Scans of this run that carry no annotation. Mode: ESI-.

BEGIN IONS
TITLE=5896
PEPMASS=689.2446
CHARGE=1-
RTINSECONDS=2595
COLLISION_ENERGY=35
311.1008 100
363.2347 16
377.2460 10
643.2010 4
527.2006 3
671.3531 2
END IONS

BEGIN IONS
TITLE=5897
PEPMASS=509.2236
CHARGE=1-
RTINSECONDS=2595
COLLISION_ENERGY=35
463.2567 100
491.2993 3
473.2411 2
END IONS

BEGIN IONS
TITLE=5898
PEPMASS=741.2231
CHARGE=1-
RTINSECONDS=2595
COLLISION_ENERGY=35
723.4844 100
545.1449 85
697.2824 58
655.2902 32
695.4050 31
722.5794 27
607.2356 18
565.4412 14
621.0359 13
712.5865 13
507.1613 11
579.3628 10
525.4651 8
408.3630 8
END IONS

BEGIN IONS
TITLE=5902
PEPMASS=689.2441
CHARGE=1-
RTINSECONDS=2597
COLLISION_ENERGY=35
311.1356 100
363.2108 20
377.3237 13
643.2634 3
670.2917 3
507.2895 3
296.1486 3
527.2885 2
END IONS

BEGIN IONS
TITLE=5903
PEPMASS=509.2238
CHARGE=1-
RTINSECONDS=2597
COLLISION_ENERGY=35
463.2532 100
473.3362 5
311.1866 2
END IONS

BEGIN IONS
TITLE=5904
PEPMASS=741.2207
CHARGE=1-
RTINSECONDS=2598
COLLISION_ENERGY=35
695.3358 100
697.4610 49
565.4404 43
545.3031 24
564.3653 24
705.5490 24
729.5567 19
723.5118 18
645.4119 15
722.6625 15
643.2662 14
693.4642 14
655.5508 12
417.1991 12
END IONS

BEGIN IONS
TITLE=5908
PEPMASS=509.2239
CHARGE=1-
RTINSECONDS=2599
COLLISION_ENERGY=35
463.3300 100
473.2648 9
END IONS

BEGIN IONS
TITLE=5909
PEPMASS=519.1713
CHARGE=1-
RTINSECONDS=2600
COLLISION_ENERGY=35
459.3054 100
199.2012 39
387.2800 37
176.8992 27
155.0241 23
475.2642 22
501.3328 17
277.2941 15
433.3051 13
157.0487 12
473.3151 11
401.2336 11
413.1512 10
235.2828 10
END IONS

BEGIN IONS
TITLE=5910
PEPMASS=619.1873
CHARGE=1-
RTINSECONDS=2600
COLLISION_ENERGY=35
602.2566 100
585.3406 38
499.3454 20
542.3568 14
561.3370 13
467.0490 12
603.3723 11
586.3796 10
533.3563 8
283.2369 8
575.1702 8
577.0200 8
444.0585 7
459.2646 6
END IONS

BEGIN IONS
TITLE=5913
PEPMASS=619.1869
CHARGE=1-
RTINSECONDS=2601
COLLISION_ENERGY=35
602.3995 100
585.3816 41
542.2963 27
603.4078 24
499.3930 17
371.2314 16
574.7415 16
532.5933 15
443.4669 13
413.4388 11
530.8636 10
445.4253 10
226.8262 10
459.4210 9
END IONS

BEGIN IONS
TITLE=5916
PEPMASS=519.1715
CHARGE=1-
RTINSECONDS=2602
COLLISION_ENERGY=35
459.3187 100
475.2138 26
339.3747 16
443.3124 15
501.1440 15
499.1981 14
225.0630 10
198.9240 10
285.2331 10
504.1166 9
248.7868 9
387.2917 9
447.3654 9
502.0070 8
END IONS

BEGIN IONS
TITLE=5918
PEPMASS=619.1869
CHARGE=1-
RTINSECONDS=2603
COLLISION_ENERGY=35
601.3118 100
584.3015 84
531.4919 20
303.0567 18
557.0544 16
573.4924 15
443.3904 14
541.4713 14
457.5383 12
575.0947 11
341.3922 11
413.3764 11
281.2620 7
374.6672 6
END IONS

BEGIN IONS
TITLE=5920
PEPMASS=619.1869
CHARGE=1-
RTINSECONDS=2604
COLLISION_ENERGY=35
499.3366 100
602.5254 94
413.2210 71
603.2676 70
574.8777 49
577.4582 45
583.7388 41
600.3389 35
585.2806 34
445.3864 32
589.5417 24
428.8737 24
606.3857 23
571.7922 23
END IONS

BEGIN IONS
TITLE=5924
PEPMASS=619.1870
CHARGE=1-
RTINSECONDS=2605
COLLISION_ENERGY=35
601.4240 100
584.3754 58
439.2432 23
541.3463 17
561.1286 16
443.0480 16
487.4290 14
531.2990 14
425.0272 14
539.4564 12
303.3289 11
371.3029 11
399.4546 10
205.0805 10
END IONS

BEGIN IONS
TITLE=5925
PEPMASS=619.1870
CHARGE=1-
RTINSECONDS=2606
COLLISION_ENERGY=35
601.4177 100
584.2372 97
575.3624 26
585.3165 18
303.2714 17
371.1896 16
542.3423 12
576.2222 12
445.4458 12
444.1748 10
417.2960 10
536.5703 9
527.4460 9
611.3310 8
END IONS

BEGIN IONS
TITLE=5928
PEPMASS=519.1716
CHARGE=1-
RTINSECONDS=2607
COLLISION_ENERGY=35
499.1354 100
403.3547 36
459.2820 34
472.3746 30
387.2551 29
168.2018 28
241.1537 26
475.1452 25
487.0611 25
430.4489 21
501.5345 18
394.9949 14
502.2228 14
505.1605 12
END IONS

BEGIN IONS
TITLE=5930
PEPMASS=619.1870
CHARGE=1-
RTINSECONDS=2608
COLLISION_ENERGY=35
601.4174 100
599.1005 32
540.2169 30
389.2773 30
531.3953 25
575.2448 23
439.4662 22
487.6851 15
476.3109 14
267.0251 13
327.3698 13
584.4106 13
371.2801 12
533.2094 11
END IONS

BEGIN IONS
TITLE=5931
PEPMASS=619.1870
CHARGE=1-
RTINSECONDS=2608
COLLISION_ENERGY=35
601.3232 100
584.5666 34
576.4091 29
487.3931 24
602.4467 24
413.4741 22
575.7902 21
350.3800 20
303.2918 19
531.5679 19
503.3313 18
491.5471 16
406.3104 14
514.9583 13
END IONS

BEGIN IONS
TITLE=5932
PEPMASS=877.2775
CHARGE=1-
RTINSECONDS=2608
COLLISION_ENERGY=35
669.2986 100
715.3514 6
859.3253 2
509.2106 2
END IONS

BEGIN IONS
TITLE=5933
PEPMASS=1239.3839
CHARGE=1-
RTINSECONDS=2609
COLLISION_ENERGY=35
1221.6073 100
760.3795 59
748.2073 38
808.5978 33
1194.6301 27
798.0683 26
1180.0916 12
END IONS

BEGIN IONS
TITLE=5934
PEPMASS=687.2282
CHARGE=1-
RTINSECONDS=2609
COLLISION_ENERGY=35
669.2490 100
657.3972 8
END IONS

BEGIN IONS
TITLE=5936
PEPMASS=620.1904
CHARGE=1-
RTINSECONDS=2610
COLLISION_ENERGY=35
601.2303 100
584.2737 77
444.3555 50
576.2277 45
597.9447 43
499.3184 37
583.4189 30
571.1774 24
602.3835 23
575.5312 23
487.2910 21
507.3892 21
477.4512 20
413.2277 19
END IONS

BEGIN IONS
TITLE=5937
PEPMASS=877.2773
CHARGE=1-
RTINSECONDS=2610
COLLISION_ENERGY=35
669.3745 100
715.2477 3
END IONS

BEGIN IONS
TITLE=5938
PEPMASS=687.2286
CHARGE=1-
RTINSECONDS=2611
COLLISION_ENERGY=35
669.3138 100
657.3553 12
END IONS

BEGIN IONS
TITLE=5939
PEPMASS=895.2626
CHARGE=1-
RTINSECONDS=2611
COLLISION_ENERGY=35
732.2913 100
733.3981 37
731.4402 31
600.3450 19
774.2028 8
401.3562 8
599.4328 8
593.3604 7
876.1876 5
808.3499 5
594.2996 5
700.0827 5
399.2286 5
848.2855 4
END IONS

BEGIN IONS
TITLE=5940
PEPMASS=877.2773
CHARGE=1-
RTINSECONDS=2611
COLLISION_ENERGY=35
670.2220 100
669.2598 96
715.5641 41
716.4531 34
681.4440 17
521.4227 15
834.1169 12
859.4522 12
832.6908 10
602.3344 9
672.0711 9
829.2498 9
522.5340 8
847.1983 7
END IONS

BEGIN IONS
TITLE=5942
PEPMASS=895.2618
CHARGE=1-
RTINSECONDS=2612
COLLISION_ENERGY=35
732.2852 100
733.2417 29
731.3558 25
593.4145 9
594.3726 8
774.3776 7
418.3943 6
599.2927 6
850.4044 5
600.2190 4
872.7631 4
728.3093 4
851.4590 4
399.3594 3
END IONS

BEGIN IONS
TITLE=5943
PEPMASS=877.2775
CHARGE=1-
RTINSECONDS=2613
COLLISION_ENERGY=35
669.2985 100
715.3199 7
859.3069 2
END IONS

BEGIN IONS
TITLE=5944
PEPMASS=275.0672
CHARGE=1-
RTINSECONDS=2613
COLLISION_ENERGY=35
203.0639 100
231.1682 10
END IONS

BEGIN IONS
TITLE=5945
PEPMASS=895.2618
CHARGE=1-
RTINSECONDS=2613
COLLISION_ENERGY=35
733.3657 100
731.4553 78
734.3201 76
877.3720 68
347.2836 63
878.4023 58
776.7070 47
599.5456 46
710.3882 38
680.2920 35
419.3060 33
601.2617 24
884.4382 23
602.2803 22
END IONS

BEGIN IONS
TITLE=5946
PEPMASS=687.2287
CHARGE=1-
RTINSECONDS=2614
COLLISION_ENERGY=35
669.2670 100
657.3821 12
END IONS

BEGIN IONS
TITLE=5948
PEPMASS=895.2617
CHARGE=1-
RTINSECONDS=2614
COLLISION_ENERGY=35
732.3196 100
731.6520 40
733.3583 37
417.2206 12
593.3349 6
331.6852 6
594.3751 6
399.7641 5
714.3414 4
592.4918 4
700.2363 4
418.2650 4
813.0691 4
619.2752 4
END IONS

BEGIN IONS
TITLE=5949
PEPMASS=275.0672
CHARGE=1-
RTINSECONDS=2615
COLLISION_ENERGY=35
203.0883 100
231.1079 11
END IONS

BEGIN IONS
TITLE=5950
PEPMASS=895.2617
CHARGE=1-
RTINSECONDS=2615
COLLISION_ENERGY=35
734.4359 100
733.3527 89
831.7891 34
878.2736 29
732.3233 20
671.5836 18
449.2394 18
730.9713 17
864.7482 13
730.3376 13
482.2689 12
444.5157 12
715.6134 10
443.3462 8
END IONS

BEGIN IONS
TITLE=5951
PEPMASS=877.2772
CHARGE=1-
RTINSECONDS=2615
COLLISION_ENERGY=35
670.2919 100
669.3632 54
716.2613 37
715.3689 28
834.2551 16
847.8445 14
566.5266 13
829.8751 13
530.2736 11
587.3228 11
601.1927 10
842.7121 9
460.3500 9
602.3394 9
END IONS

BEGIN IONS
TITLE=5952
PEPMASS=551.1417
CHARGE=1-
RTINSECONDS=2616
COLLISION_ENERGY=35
491.3541 100
345.3439 32
447.5229 29
326.3624 26
413.4586 25
419.3450 23
274.9689 23
333.0628 19
499.4871 19
507.2902 18
533.2162 18
387.2979 17
465.4134 14
477.3226 13
END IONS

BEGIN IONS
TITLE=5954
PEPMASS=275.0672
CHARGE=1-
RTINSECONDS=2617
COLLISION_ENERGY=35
203.0218 100
231.0743 10
END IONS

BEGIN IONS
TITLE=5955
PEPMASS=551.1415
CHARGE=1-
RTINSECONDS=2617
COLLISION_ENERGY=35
533.3449 100
429.2595 91
387.1180 76
477.2487 73
419.4655 72
491.4526 53
333.2418 35
465.3259 33
489.3859 31
387.7811 27
327.3930 17
234.9207 16
189.1500 15
306.3512 12
END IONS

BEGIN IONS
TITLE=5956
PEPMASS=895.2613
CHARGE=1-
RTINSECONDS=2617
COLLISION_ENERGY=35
733.5403 100
732.7867 76
734.3702 59
878.0353 20
852.4490 18
601.4120 16
559.3734 13
834.0712 10
608.4282 10
563.6188 10
404.2933 9
860.2573 9
418.3615 8
547.2608 7
END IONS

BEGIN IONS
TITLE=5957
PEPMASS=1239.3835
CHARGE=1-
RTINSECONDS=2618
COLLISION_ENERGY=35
1194.5936 100
1193.9673 38
932.8221 22
571.3850 21
1081.2563 18
1122.6028 18
642.3937 15
626.8335 8
END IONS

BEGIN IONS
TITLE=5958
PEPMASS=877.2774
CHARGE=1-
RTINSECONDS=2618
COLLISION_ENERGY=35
670.2273 100
716.3801 65
669.2902 65
602.3859 28
715.1004 27
563.8054 20
395.3417 19
746.8294 18
842.4948 17
760.5075 17
859.4628 16
733.5231 15
489.7851 15
810.9794 14
END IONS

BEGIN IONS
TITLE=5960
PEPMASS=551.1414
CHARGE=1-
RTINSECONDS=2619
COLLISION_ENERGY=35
275.1716 100
333.1934 66
447.5375 45
419.5060 40
451.0953 40
465.3285 39
203.1228 39
387.2200 36
521.0944 34
327.3322 34
505.2449 31
389.2820 26
542.1880 24
508.3641 21
END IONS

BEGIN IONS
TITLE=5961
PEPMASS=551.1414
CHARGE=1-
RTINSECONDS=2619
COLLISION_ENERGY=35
507.0493 100
510.3240 79
275.0561 78
509.5455 71
473.3033 60
448.2515 59
534.3847 53
489.4039 33
380.2103 30
348.3513 30
447.4476 27
465.1757 27
257.1844 24
399.2682 16
END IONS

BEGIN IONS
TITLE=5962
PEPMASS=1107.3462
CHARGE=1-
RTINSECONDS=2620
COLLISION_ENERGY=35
1089.6031 100
765.2767 79
1067.2273 47
667.8235 41
1071.4094 37
583.5526 28
1062.2290 26
545.3538 25
943.4961 25
821.4270 18
696.1484 16
1021.1499 15
568.5737 14
888.3136 7
END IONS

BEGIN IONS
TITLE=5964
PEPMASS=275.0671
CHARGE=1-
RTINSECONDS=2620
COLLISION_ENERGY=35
204.0558 100
203.0795 44
232.0526 12
231.0705 4
END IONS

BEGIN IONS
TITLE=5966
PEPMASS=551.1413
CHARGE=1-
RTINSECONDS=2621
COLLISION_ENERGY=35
367.1635 100
430.1376 50
174.9382 41
508.2070 39
343.0486 35
398.2556 35
533.4250 30
345.2160 26
383.2016 23
386.8792 21
448.0186 17
356.7366 17
275.2642 16
479.9315 15
END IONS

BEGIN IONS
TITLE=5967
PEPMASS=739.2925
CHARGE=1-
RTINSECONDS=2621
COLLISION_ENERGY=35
275.0461 100
695.3008 5
721.3573 4
694.2176 3
231.1103 2
END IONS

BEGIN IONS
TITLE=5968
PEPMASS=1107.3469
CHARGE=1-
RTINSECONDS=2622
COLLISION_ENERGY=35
832.9150 100
564.4924 72
794.6350 40
1087.0680 39
1089.0964 38
431.2956 38
864.8345 38
800.7866 29
757.7780 20
960.3645 19
921.4630 15
END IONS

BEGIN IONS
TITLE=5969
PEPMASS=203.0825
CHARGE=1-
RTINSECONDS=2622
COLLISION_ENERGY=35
158.9932 100
115.9516 35
142.0355 14
186.0196 10
172.9883 2
END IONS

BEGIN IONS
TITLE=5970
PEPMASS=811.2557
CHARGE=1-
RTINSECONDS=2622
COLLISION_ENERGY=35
275.0505 100
767.4020 37
535.2845 14
347.2261 8
766.3763 6
276.2357 3
448.4844 3
751.4663 3
765.3137 2
231.1979 2
END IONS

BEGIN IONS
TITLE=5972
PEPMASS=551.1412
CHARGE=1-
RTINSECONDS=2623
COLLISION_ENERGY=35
510.4283 100
508.3823 91
534.4081 62
423.4266 54
372.6880 44
294.2857 41
505.0767 38
492.4678 36
522.3467 27
370.7949 26
342.2953 25
264.2307 22
399.2767 21
538.7877 20
END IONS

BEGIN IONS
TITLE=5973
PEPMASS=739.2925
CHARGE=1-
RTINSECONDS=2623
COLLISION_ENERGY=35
275.0386 100
695.5108 4
721.4753 2
231.0863 2
END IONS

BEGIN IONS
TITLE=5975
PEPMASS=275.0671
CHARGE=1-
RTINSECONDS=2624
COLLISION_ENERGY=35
204.0798 100
203.0952 35
232.0681 12
231.0706 3
END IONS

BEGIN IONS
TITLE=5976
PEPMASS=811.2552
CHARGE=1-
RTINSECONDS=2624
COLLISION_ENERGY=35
275.1060 100
767.1215 50
535.3345 15
793.2751 12
347.1735 6
534.2971 3
777.5714 3
720.2484 3
605.2200 3
276.1604 2
635.9416 2
631.3328 2
789.4327 2
723.3317 2
END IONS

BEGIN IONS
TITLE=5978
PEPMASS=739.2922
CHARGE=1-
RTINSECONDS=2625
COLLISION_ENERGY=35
275.1202 100
695.4189 3
END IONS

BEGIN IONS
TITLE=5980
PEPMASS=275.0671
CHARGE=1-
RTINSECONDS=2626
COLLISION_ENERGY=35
204.0893 100
203.1001 29
232.1292 11
END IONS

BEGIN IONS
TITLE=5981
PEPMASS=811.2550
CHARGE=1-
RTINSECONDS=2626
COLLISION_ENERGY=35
275.0438 100
767.2911 56
535.3973 15
766.3930 12
276.0343 6
534.4851 5
329.2476 4
347.3891 4
604.9293 4
725.1548 3
346.7386 3
724.4102 3
448.1829 3
663.3514 3
END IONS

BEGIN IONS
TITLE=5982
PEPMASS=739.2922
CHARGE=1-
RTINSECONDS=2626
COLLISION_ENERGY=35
274.9731 100
276.1235 94
696.4505 27
722.4954 15
710.4459 10
542.2149 8
598.4766 8
368.3455 7
432.2289 7
704.1367 6
694.1642 6
563.8626 5
544.2264 5
232.2747 4
END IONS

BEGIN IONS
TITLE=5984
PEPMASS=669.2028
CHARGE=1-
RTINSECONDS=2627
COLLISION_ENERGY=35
357.1991 100
311.1296 81
479.1994 11
342.2270 4
297.2208 2
END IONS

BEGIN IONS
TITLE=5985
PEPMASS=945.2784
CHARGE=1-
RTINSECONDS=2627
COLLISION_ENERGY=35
669.2440 100
900.2893 77
535.1960 70
857.7086 64
536.2747 46
668.6080 31
901.3380 28
831.0395 25
781.6982 17
816.5309 17
737.2811 17
859.4611 15
878.6854 14
330.2469 12
END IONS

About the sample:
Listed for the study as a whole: Petroselinum crispum, blank sample
Mass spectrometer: LTQ-FT (Thermo Fisher Scientific)
Sample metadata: tissue: root; treatment: cultivation shelf grown; cultivar: Paramount; organism: Petroselinum crispum
Title: LC-MS analysis of parsley
